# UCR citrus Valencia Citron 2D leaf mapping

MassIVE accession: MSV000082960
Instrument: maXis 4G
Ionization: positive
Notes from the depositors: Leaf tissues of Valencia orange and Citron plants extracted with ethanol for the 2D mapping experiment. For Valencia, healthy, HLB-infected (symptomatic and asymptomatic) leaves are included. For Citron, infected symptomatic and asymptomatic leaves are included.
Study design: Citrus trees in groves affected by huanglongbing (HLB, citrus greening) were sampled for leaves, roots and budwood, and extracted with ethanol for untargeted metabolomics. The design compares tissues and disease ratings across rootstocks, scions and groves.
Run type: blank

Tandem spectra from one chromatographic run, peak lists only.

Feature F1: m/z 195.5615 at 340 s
strong (>30%): 170.0426 179.0479 161.0374 174.9726
medium (5-30%): 173.0486 182.0505 152.0369 157.0586 193.0589 175.0379 142.0466 184.0557 147.0402 170.2121

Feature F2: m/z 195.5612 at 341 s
strong (>30%): 170.0424 179.0466 193.0609 152.0343
medium (5-30%): 152.0017 134.0202 182.0493 161.0314 156.9636 191.0540 157.0703 144.0188 146.9938 157.0161

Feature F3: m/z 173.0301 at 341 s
strong (>30%): 150.0145 161.0404
medium (5-30%): 132.0028 170.0397 152.0330 161.1976 122.0210 125.9849 118.0652 142.9843
weak (<5%): 165.1792

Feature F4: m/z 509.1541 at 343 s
strong (>30%): 281.0821
medium (5-30%): 269.0792 265.0869 251.0701 292.0948 299.0842 252.9664 472.9132 486.8689 423.7794 460.5178 288.0841 352.0909 356.8960

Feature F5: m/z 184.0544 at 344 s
strong (>30%): 161.0376 179.0475 159.9678 170.0406 141.9599 165.0115 142.9814 144.9950 178.0563 182.0574 113.9628 125.9876 83.0200 115.9781

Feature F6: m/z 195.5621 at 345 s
strong (>30%): 170.0430 161.0367 179.0514 193.0609 152.0320
medium (5-30%): 173.0513 150.0292 182.0489 179.0221 153.0173 184.0534 155.0880 177.0359 136.0508

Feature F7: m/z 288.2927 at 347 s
strong (>30%): 288.2902
medium (5-30%): 229.0846 273.0803 270.2831 140.0139 90.9796 264.1099 264.9229 278.0834 244.9865 284.9925 266.0652
weak (<5%): 257.2670 247.1287

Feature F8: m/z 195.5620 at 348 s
strong (>30%): 170.0443 161.0359 182.0545 193.0571
medium (5-30%): 179.0492 184.0383 192.9899 170.2064 165.0122 186.1564 156.9590 135.0431 175.9804 186.0673

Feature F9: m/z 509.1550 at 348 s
strong (>30%): 281.0797
medium (5-30%): 251.0635 283.0941 387.0911 265.0716 370.8806 396.8432 427.8861 247.0317 332.8864 433.9379 299.0969 282.0898 506.8363

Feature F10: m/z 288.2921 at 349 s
strong (>30%): 288.2910
medium (5-30%): 229.0852 266.0688 266.0524 261.9686 237.0643 175.0397 174.0430 202.9334 233.0184 242.9938 275.0845 139.0084 263.9463

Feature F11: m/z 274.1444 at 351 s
strong (>30%): 229.0877 234.9529
medium (5-30%): 204.1404 219.0277 230.8929 206.9698 213.0702 228.9174 252.9586 266.9601 253.0119 204.9582 269.9190 117.9991

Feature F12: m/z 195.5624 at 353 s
strong (>30%): 170.0447 161.0388 182.0535 179.0310 174.9733
medium (5-30%): 179.0446 147.0415 164.9427 182.0068 191.9658 152.0334 167.0702 192.9578 176.0406

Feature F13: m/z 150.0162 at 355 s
strong (>30%): 150.0161
medium (5-30%): 122.0230 105.0401 132.0028 138.0024 121.0299 128.0191 99.0039 124.0236

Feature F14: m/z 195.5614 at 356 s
strong (>30%): 170.0425 193.0535 184.0550 179.0450 152.0300 155.0862
medium (5-30%): 167.0775 135.0405 174.9650 174.9835 161.0358 173.0445 97.0087 156.9714

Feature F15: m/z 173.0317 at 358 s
strong (>30%): 150.0139
medium (5-30%): 170.0409 122.0200 149.9444 169.9897 97.0620 151.0161 160.0962 130.9668 131.9306 118.9808 84.9517 161.9930 173.0353

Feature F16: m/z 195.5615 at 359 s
strong (>30%): 170.0434 193.0591 161.0360 179.0493 173.0437
medium (5-30%): 170.0201 124.0419 188.0576 174.9726 169.0766 171.0875 133.0418 167.0686 152.1444

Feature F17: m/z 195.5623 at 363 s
strong (>30%): 170.0419 179.0492 161.0392 193.0583
medium (5-30%): 184.0864 147.0429 155.0927 174.9789 164.0442 172.1846 152.0278 175.0410 172.9946 184.0518

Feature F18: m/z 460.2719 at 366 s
strong (>30%): 119.0875 415.2120 460.2748 135.0818
medium (5-30%): 281.1449 120.0896 416.2104 129.0585 396.3434 83.0519 323.0652 350.3644 362.8540 434.8569

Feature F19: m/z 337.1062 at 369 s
strong (>30%): 337.1095
medium (5-30%): 308.9103 294.9145 312.9198 317.9069 311.9071 175.8546 141.0152 265.9376 229.0788 299.8944 260.9127 294.8814 239.0342

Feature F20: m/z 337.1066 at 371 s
strong (>30%): 337.1066
medium (5-30%): 290.8938 238.9389 259.1485 309.9340 250.8646 286.0424 163.1528 312.3687 259.8929 308.9033 283.1249 329.8890 308.9283

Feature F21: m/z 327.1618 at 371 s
strong (>30%): 327.1627
medium (5-30%): 271.0937 259.1014 213.0550 309.9154 281.1027 288.8976 297.1089 229.0829 274.0871 272.1146 256.0789 159.0495 255.0326

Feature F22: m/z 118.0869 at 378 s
strong (>30%): 118.0861
medium (5-30%): 118.1241 117.0941 117.9500

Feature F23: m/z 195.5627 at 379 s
strong (>30%): 170.0425 161.0385 179.0483 193.0598
medium (5-30%): 182.0515 174.9735 148.0434 152.0270 158.0329 173.0299 134.0190 151.0535 172.9692 184.0553

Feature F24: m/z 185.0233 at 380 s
strong (>30%): 170.0460
medium (5-30%): 179.0472 161.0254 142.9892 173.0406 133.0432 133.9848 152.0337 156.0410 161.1893 107.9721 143.9989 163.0039 180.0117

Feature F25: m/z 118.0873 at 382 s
strong (>30%): 118.0877
medium (5-30%): 96.9971
weak (<5%): 100.0380

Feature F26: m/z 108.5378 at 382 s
strong (>30%): 98.5128
medium (5-30%): 96.0114 105.5172 95.0344 98.6177 97.5139

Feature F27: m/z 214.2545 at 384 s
strong (>30%): 214.2560
medium (5-30%): 193.0562 143.9974 170.0433 173.9681 175.1139 128.0439 84.9180 156.0968 107.0836 157.0023 161.0227 172.9646 158.9223

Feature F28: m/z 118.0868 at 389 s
strong (>30%): 118.0876
medium (5-30%): 96.9956 76.9280
weak (<5%): 98.9902

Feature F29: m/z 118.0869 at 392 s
strong (>30%): 118.0884
medium (5-30%): 97.0246

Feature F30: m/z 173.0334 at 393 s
strong (>30%): 150.0143 122.0235
medium (5-30%): 132.0037 143.0737 170.0400 125.9885 128.0632 131.9874 151.0233 168.0276 147.9895 88.0152 149.0247 149.9935
